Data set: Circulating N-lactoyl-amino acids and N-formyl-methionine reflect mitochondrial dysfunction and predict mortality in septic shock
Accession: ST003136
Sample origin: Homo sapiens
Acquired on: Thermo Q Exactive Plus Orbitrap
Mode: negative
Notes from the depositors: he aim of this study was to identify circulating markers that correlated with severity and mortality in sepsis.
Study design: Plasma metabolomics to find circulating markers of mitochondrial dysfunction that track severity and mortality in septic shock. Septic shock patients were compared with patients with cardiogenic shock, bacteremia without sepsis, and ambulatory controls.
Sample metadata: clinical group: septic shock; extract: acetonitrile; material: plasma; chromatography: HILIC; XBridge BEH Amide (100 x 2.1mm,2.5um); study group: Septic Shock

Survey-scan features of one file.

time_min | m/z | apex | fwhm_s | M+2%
2.20 | 91.055 | 9.0e4 | 17 | -
2.20 | 159.041 | 7.8e4 | 9 | -
2.20 | 585.178 | 7.5e4 | 17 | -
2.20 | 159.029 | 7.5e4 | 28 | -
2.20 | 434.776 | 7.2e4 | 8 | -
2.20 | 207.051 | 5.8e4 | 23 | -
2.22 | 211.072 | 9.1e5 | 12 | -
2.22 | 454.172 | 8.4e5 | 17 | -
2.22 | 130.066 | 6.4e5 | 3 | -
2.22 | 455.069 | 6.0e5 | 15 | 108
2.22 | 254.623 | 4.5e5 | 22 | -
2.22 | 111.020 | 3.5e5 | 7 | -
2.22 | 357.102 | 2.8e5 | 21 | -
2.22 | 181.842 | 2.0e5 | 16 | -
2.22 | 273.972 | 1.6e5 | 7 | -
2.22 | 582.378 | 1.5e5 | 24 | -
2.22 | 177.122 | 1.5e5 | 9 | -
2.22 | 352.946 | 1.4e5 | 16 | -
2.22 | 230.977 | 1.0e5 | 9 | -
2.22 | 574.251 | 9.0e4 | 12 | -
2.22 | 167.851 | 8.2e4 | 16 | -
2.22 | 335.151 | 7.8e4 | 30 | -
2.22 | 560.972 | 7.4e4 | 10 | -
2.22 | 526.086 | 7.0e4 | 28 | -
2.22 | 389.269 | 7.0e4 | 23 | -
2.22 | 564.967 | 6.8e4 | 9 | -
2.22 | 305.680 | 6.1e4 | 14 | -
2.22 | 97.520 | 5.9e4 | 16 | -
2.22 | 473.061 | 5.8e4 | 8 | -
2.22 | 467.067 | 4.5e4 | 7 | -
2.22 | 102.038 | 4.3e4 | 36 | -
2.22 | 257.078 | 3.8e4 | 9 | -
2.23 | 521.250 | 2.5e5 | 15 | -
2.23 | 555.350 | 2.5e5 | 22 | -
2.23 | 354.183 | 2.2e5 | 28 | -
2.23 | 303.681 | 1.3e5 | 15 | -
2.23 | 356.809 | 1.1e5 | 28 | -
2.23 | 101.026 | 1.1e5 | 7 | -
2.23 | 471.043 | 9.4e4 | 15 | -
2.23 | 731.315 | 6.6e4 | 12 | -
2.23 | 97.733 | 5.0e4 | 15 | -
2.23 | 248.768 | 4.6e4 | 9 | -
2.23 | 115.015 | 4.6e4 | 14 | -
2.23 | 77.468 | 4.3e4 | 23 | -
2.23 | 194.997 | 4.1e4 | 15 | -
2.25 | 73.030 | 6.2e5 | 6 | -
2.25 | 88.292 | 4.1e5 | 32 | -
2.25 | 319.004 | 3.2e5 | 8 | -
2.25 | 449.254 | 2.6e5 | 29 | -
2.25 | 140.986 | 1.9e5 | 15 | -
2.25 | 275.970 | 1.8e5 | 8 | -
2.25 | 113.036 | 1.5e5 | 13 | -
2.25 | 113.061 | 1.4e5 | 20 | -
2.25 | 349.568 | 1.2e5 | 23 | -
2.25 | 135.045 | 1.0e5 | 14 | -
2.25 | 505.220 | 8.2e4 | 9 | -
2.25 | 140.072 | 7.0e4 | 18 | -
2.25 | 471.063 | 6.8e4 | 12 | -
2.25 | 390.979 | 6.5e4 | 6 | -
2.25 | 194.049 | 5.9e4 | 5 | -
2.25 | 255.621 | 4.8e4 | 6 | -
2.25 | 166.993 | 4.3e4 | 23 | -
2.27 | 435.163 | 4.9e5 | 32 | -
2.27 | 212.075 | 3.8e5 | 70 | -
2.27 | 78.706 | 2.7e5 | 7 | -
2.27 | 321.002 | 2.4e5 | 9 | -
2.27 | 584.174 | 1.7e5 | 23 | -
2.27 | 255.125 | 1.5e5 | 17 | -
2.27 | 848.494 | 1.3e5 | 16 | -
2.27 | 580.362 | 1.2e5 | 22 | -
2.27 | 354.386 | 6.2e4 | 8 | -
2.27 | 426.056 | 5.6e4 | 9 | -
2.27 | 467.155 | 4.5e4 | 11 | -
2.27 | 78.817 | 4.4e4 | 11 | -
2.27 | 455.191 | 4.1e4 | 11 | -
2.29 | 89.025 | 5.0e5 | 5 | -
2.29 | 438.177 | 3.6e5 | 30 | -
2.29 | 353.125 | 2.2e5 | 29 | -
2.29 | 537.331 | 1.7e5 | 19 | -
2.29 | 125.047 | 1.3e5 | 6 | -
2.29 | 105.038 | 9.5e4 | 17 | -
2.29 | 240.082 | 9.0e4 | 12 | -
2.29 | 135.020 | 5.7e4 | 7 | -
2.29 | 714.319 | 5.7e4 | 6 | -
2.31 | 729.311 | 6.1e5 | 12 | -
2.31 | 710.337 | 4.0e5 | 9 | -
2.31 | 124.040 | 2.9e5 | 19 | -
2.31 | 228.160 | 2.3e5 | 18 | -
2.31 | 353.236 | 1.8e5 | 20 | -
2.31 | 482.078 | 1.5e5 | 20 | -
2.31 | 663.223 | 1.4e5 | 10 | -
2.31 | 146.987 | 1.4e5 | 17 | -
2.31 | 716.318 | 1.1e5 | 23 | -
2.31 | 578.347 | 9.2e4 | 21 | -
2.31 | 522.254 | 8.3e4 | 14 | -
2.31 | 478.294 | 8.2e4 | 22 | -
2.31 | 139.051 | 8.0e4 | 11 | -
2.31 | 90.010 | 6.0e4 | 62 | -
2.31 | 111.009 | 5.7e4 | 76 | -
2.31 | 103.029 | 5.6e4 | 13 | -
